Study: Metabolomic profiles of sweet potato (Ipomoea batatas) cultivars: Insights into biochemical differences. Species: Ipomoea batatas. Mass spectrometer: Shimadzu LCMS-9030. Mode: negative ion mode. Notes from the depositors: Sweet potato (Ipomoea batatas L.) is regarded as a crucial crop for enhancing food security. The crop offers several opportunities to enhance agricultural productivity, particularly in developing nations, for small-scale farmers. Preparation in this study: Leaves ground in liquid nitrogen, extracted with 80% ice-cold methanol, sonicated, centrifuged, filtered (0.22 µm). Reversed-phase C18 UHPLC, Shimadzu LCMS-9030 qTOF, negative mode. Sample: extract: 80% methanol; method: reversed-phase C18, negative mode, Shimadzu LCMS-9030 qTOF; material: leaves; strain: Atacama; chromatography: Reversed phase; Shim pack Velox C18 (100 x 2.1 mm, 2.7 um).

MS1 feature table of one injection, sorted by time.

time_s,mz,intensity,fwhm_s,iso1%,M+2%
689,326.904,9.8e2,23,-,-
690,207.837,3.7e3,14,-,-
690,205.840,3.8e3,14,-,-
690,232.764,1.8e3,23,-,-
691,157.863,1.4e3,14,-,-
692,215.869,3.1e3,16,-,-
692,159.860,9.7e2,13,-,-
693,125.873,1.5e3,13,-,-
693,217.866,2.1e3,19,-,-
693,258.916,2.0e3,28,-,-
693,127.870,1.2e3,6,-,-
693,201.889,1.2e3,12,-,-
694,320.886,1.3e3,19,-,-
694,322.880,1.5e3,15,-,-
694,221.947,3.6e3,34,-,-
695,136.909,1.3e3,19,-,-
695,230.766,1.1e3,16,-,-
695,225.897,1.9e3,24,-,-
695,335.863,1.6e3,13,-,-
695,404.847,1.7e3,16,-,-
695,318.799,1.4e3,13,-,-
695,326.831,3.7e3,16,-,-
696,484.800,1.5e3,12,-,-
696,234.762,1.4e3,18,-,-
696,410.807,1.3e3,16,-,-
696,334.864,1.4e3,14,-,-
696,554.722,1.1e3,12,-,-
696,298.835,1.1e3,13,-,-
696,180.899,3.1e3,20,-,-
697,328.829,1.7e3,15,-,-
697,182.897,1.0e3,18,-,-
697,373.836,1.0e3,6,-,-
697,352.854,2.0e3,25,-,-
697,191.931,1.2e3,8,-,-
697,264.874,1.2e3,24,-,-
697,337.862,1.6e3,13,-,-
698,498.785,2.7e3,14,-,-
698,466.817,1.1e3,12,-,-
698,482.790,1.5e3,12,-,-
698,172.868,1.2e3,18,-,-
698,455.794,1.2e3,12,-,-
698,211.918,1.3e3,17,-,-
698,410.803,1.2e3,2,-,-
698,177.957,1.1e3,18,-,-
698,521.775,1.3e3,18,-,-
698,312.852,1.0e3,14,-,-
699,316.802,1.9e3,14,-,-
699,472.834,1.3e3,17,-,-
699,308.863,3.1e3,18,-,-
699,196.886,2.5e3,25,-,-
699,453.787,2.4e3,18,-,-
699,102.948,1.3e3,10,-,-
699,424.785,1.1e3,17,-,-
699,342.820,2.5e3,18,-,-
699,386.842,1.6e3,17,-,-
699,492.772,1.0e3,17,-,-
700,476.776,1.0e3,12,-,-
700,340.835,1.5e3,16,-,-
700,297.828,1.1e3,11,-,-
701,170.871,1.7e3,20,-,-
701,134.865,3.3e3,33,-,-
701,338.863,2.3e3,15,-,-
702,132.868,3.2e3,32,-,-
702,262.859,1.2e3,7,-,-
702,420.842,1.2e3,21,-,-
702,136.862,1.4e3,30,-,-
705,309.862,1.1e3,12,-,-
706,178.978,1.1e3,20,-,-
706,375.844,1.8e3,31,-,-
706,410.809,1.2e3,3,-,-
709,241.885,1.3e3,16,-,-
709,219.051,1.1e3,32,-,-
710,338.869,1.4e3,2,-,-
710,309.861,1.1e3,5,-,-
712,338.869,1.3e3,1,-,-
713,392.781,1.2e3,23,-,-
